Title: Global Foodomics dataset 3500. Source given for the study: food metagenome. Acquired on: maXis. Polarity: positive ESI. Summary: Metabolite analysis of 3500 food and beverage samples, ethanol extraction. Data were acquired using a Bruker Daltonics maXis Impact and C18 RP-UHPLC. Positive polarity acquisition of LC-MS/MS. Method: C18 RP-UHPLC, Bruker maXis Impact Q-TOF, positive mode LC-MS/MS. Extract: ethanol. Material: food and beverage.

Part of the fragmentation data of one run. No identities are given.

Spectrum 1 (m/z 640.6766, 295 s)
**Very strong (over 50%)** 136.0757
**Medium (5 to 20%)** 147.0440	169.1356	181.0985	182.1114	197.1306	230.1143	258.0767	275.1029	292.1310	367.1974	421.1741

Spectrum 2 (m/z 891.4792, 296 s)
**Very strong (over 50%)** 227.1031	296.1981	475.2230	583.3254	725.4191
**Strong (20 to 50%)** 197.1302	199.1092	230.1137	298.1772	326.1712	331.1612	342.1820	395.2653	455.2678	476.2268	584.3291	608.3400	626.3539	707.4124	708.4025	726.4233
**Medium (5 to 20%)** 169.1355	249.1295	397.2469	430.2357	527.2869	627.3528	809.4196

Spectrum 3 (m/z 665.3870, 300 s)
**Very strong (over 50%)** 622.0286
**Medium (5 to 20%)** 86.0962	101.0727	183.1483	230.1130	231.1731	249.1635	258.1093	277.1585	292.1345	405.2151	534.2504	623.0343	624.0222

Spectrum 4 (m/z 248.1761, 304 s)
**Very strong (over 50%)** 246.2429
**Strong (20 to 50%)** 106.0415
**Medium (5 to 20%)** 88.0758	105.0338	106.0851	179.1047	228.2306
**Weak (up to 5%)** 164.0863

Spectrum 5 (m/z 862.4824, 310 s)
**Very strong (over 50%)** 862.4824
**Medium (5 to 20%)** 86.0956	169.1343	324.2292	338.1389	410.2187	437.2083	550.2824	630.8466	742.4438	742.9346	812.4415	812.9515

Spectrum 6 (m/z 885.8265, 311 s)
**Very strong (over 50%)** 227.1031	475.2252	566.3320	583.3246
**Strong (20 to 50%)** 199.1085	249.1281	296.1984	326.1717	342.1794	453.2500	455.2700	567.3397	584.3322	602.3324
**Medium (5 to 20%)** 150.0583	169.1328	197.1290	298.1737	332.1947	391.2306	427.2751	472.2898	476.2309	519.2975	620.3414	638.3554	809.4106	810.4203

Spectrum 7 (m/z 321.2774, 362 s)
**Very strong (over 50%)** 209.1511
**Medium (5 to 20%)** 210.1549	321.2751
**Weak (up to 5%)** 127.0708	139.0707

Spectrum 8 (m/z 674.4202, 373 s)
**Very strong (over 50%)** 245.0833
**Medium (5 to 20%)** 201.0935	246.0879	247.0830
**Weak (up to 5%)** 142.0211	186.0697	202.1004

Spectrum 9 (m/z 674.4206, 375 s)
**Very strong (over 50%)** 245.0834
**Medium (5 to 20%)** 201.0933	246.0887
**Weak (up to 5%)** 186.0704	247.0805

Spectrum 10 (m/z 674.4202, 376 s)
**Very strong (over 50%)** 245.0834
**Medium (5 to 20%)** 186.0696	201.0937	246.0877	247.0822

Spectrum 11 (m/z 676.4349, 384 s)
**Very strong (over 50%)** 245.0834
**Medium (5 to 20%)** 201.0932	246.0891
**Weak (up to 5%)** 186.0697	247.0777

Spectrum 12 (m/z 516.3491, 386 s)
**Very strong (over 50%)** 184.0735	389.2737	516.3480
**Strong (20 to 50%)** 264.1396	390.2759
**Medium (5 to 20%)** 125.0003	265.1421	346.2193
**Weak (up to 5%)** 185.0771	187.0847	347.2235	391.2814

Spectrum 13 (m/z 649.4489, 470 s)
**Very strong (over 50%)** 649.4492
**Strong (20 to 50%)** 467.3738
**Medium (5 to 20%)** 468.3736
**Weak (up to 5%)** 109.1029	270.3173	338.1070	467.3315

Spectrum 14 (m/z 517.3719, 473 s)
**Very strong (over 50%)** 517.3712

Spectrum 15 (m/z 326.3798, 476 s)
**Very strong (over 50%)** 326.3787
**Strong (20 to 50%)** 186.2210

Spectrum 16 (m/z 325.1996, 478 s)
**Very strong (over 50%)** 186.2225
**Strong (20 to 50%)** 325.1978
**Medium (5 to 20%)** 184.2061	187.2276

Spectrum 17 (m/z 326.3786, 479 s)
**Very strong (over 50%)** 326.3793
**Strong (20 to 50%)** 186.2217

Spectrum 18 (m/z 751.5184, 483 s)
**Very strong (over 50%)** 751.5175
**Weak (up to 5%)** 89.0625	133.0845	177.1096	184.0727

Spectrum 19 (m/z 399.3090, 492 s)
**Very strong (over 50%)** 399.3088
**Medium (5 to 20%)** 175.0164	231.0773
**Weak (up to 5%)** 193.0281	324.3268

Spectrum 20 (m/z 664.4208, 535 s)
**Very strong (over 50%)** 664.4207
**Strong (20 to 50%)** 311.2907
**Medium (5 to 20%)** 184.0713	312.3021	622.0321	661.4865	662.4902
**Weak (up to 5%)** 133.0877	662.4157

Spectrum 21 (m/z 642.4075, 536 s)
**Very strong (over 50%)** 642.4057
**Strong (20 to 50%)** 311.2946
**Medium (5 to 20%)** 312.3008
**Weak (up to 5%)** 133.0773

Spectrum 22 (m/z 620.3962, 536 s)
**Very strong (over 50%)** 540.0077
**Strong (20 to 50%)** 477.9889	558.0170	620.3934
**Medium (5 to 20%)** 311.2954	331.9550	351.9579	393.9711	413.9764	415.9736	455.9859	457.9872	475.9921	541.0107
**Weak (up to 5%)** 287.9494	289.9427	291.9417	312.2976	333.9532	373.9659	478.9823	494.0031	559.0197	617.4512

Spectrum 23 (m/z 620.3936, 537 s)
**Very strong (over 50%)** 540.0075
**Strong (20 to 50%)** 477.9899	558.0183	620.3937
**Medium (5 to 20%)** 287.9474	311.2969	331.9570	351.9597	353.9555	393.9714	395.9726	413.9800	415.9754	455.9887	475.9934	541.0079	617.4580
**Weak (up to 5%)** 269.9383	289.9489	309.9455	312.2990	352.9409	457.9830	559.0187	602.0240	618.4647

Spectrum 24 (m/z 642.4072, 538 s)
**Very strong (over 50%)** 642.4062
**Strong (20 to 50%)** 311.2946
**Medium (5 to 20%)** 133.0827	312.2985
**Weak (up to 5%)** 177.1109	493.2567	639.3929

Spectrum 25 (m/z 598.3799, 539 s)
**Very strong (over 50%)** 598.3798
**Strong (20 to 50%)** 311.2958
**Medium (5 to 20%)** 312.2990

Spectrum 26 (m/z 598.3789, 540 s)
**Very strong (over 50%)** 598.3807
**Strong (20 to 50%)** 311.2961
**Medium (5 to 20%)** 312.3002

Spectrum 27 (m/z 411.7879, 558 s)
**Very strong (over 50%)** 184.0749
**Medium (5 to 20%)** 124.9979	135.0750	179.1435	185.0770	303.2355	304.2283
**Weak (up to 5%)** 86.0969	109.1010	305.2484	359.2569

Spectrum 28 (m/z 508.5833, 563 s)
**Very strong (over 50%)** 508.5837
**Strong (20 to 50%)** 355.2246

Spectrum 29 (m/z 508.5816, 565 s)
**Very strong (over 50%)** 508.5828
**Medium (5 to 20%)** 355.2296

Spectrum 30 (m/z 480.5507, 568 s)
**Very strong (over 50%)** 480.5523
**Medium (5 to 20%)** 480.4951

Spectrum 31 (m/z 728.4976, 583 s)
**Very strong (over 50%)** 728.4949
**Medium (5 to 20%)** 117.0924	277.2159	600.5095	601.5134	603.5405	604.5320	725.5061	726.5068
**Weak (up to 5%)** 447.2949	599.5037

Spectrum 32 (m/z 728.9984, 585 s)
**Very strong (over 50%)** 728.9976
**Medium (5 to 20%)** 389.2562	589.4784	601.5205	603.5311	604.5395	727.4883
**Weak (up to 5%)** 117.0874	563.3725	726.5018

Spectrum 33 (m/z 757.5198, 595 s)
**Very strong (over 50%)** 184.0742	757.5177
**Strong (20 to 50%)** 575.5067
**Medium (5 to 20%)** 576.5074	617.5551
**Weak (up to 5%)** 185.0787	618.5571	621.4205

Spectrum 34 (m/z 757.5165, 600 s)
**Very strong (over 50%)** 184.0734
**Strong (20 to 50%)** 575.5069	757.5166
**Medium (5 to 20%)** 185.0760	576.5131	613.4809	614.4905	617.5510	755.4637
**Weak (up to 5%)** 95.0829	277.2136	333.2509	337.2735	350.2707	615.4908	618.5477

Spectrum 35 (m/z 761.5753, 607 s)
**Very strong (over 50%)** 184.0747	761.5758
**Strong (20 to 50%)** 575.5037
**Medium (5 to 20%)** 185.0789	576.5077
**Weak (up to 5%)** 99.0815	164.0108	175.1303	239.2330	313.2737	337.2769	577.5170	597.4930	617.5529	618.5500	619.4739	717.4447

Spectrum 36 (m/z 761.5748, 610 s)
**Very strong (over 50%)** 761.5759
**Strong (20 to 50%)** 184.0731
**Medium (5 to 20%)** 575.5048
**Weak (up to 5%)** 87.0429	117.0909	164.0096	185.0750	239.2375	276.2791	576.5056	577.5156	603.5428	617.5547	618.5543	758.5231	759.5621

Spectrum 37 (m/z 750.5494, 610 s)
**Very strong (over 50%)** 750.5494
**Weak (up to 5%)** 496.3282

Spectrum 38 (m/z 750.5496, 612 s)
**Very strong (over 50%)** 750.5492
**Weak (up to 5%)** 496.3200

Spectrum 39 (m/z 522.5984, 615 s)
**Very strong (over 50%)** 522.5985
**Medium (5 to 20%)** 520.5782

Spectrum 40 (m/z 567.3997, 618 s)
**Very strong (over 50%)** 567.3969
**Medium (5 to 20%)** 282.2799	300.2923	310.3112

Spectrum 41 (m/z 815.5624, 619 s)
**Very strong (over 50%)** 184.0740	815.5599
**Medium (5 to 20%)** 117.0909	687.6248	812.6164	813.6211
**Weak (up to 5%)** 185.0766	337.1072	389.2516	447.2987	688.6338

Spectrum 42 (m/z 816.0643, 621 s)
**Very strong (over 50%)** 184.0737	816.0626
**Medium (5 to 20%)** 185.0779	687.6277	688.6334	812.6196	813.6226	814.5502
**Weak (up to 5%)** 117.0902	125.0001	141.1625	175.1342	447.2903	505.3312	621.4214

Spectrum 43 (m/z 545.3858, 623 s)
**Very strong (over 50%)** 545.3853

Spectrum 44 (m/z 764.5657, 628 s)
**Very strong (over 50%)** 764.5650
**Medium (5 to 20%)** 184.0753
**Weak (up to 5%)** 347.2655	575.5005	576.5053	577.5273	627.5042

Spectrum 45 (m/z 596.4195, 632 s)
**Very strong (over 50%)** 596.4177
**Weak (up to 5%)** 203.0518	310.3175

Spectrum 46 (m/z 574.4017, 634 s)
**Very strong (over 50%)** 574.4033
**Medium (5 to 20%)** 571.0474	571.3839	572.0579

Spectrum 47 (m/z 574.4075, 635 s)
**Very strong (over 50%)** 574.4057
**Medium (5 to 20%)** 571.0515	571.3812	571.7230

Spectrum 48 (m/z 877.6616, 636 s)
**Very strong (over 50%)** 877.6591
**Medium (5 to 20%)** 710.4751
**Weak (up to 5%)** 164.0089	305.9832	502.3296	711.4749

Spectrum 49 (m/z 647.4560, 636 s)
**Very strong (over 50%)** 647.4507
**Medium (5 to 20%)** 337.1035
**Weak (up to 5%)** 644.4206

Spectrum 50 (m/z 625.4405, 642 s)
**Very strong (over 50%)** 622.0296
**Strong (20 to 50%)** 623.0327
**Medium (5 to 20%)** 540.0067
**Weak (up to 5%)** 477.9899	558.0182	625.4411

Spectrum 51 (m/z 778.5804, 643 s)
**Very strong (over 50%)** 778.5804
**Weak (up to 5%)** 184.0751	365.1032	633.5610	634.5834	639.5028	776.5309
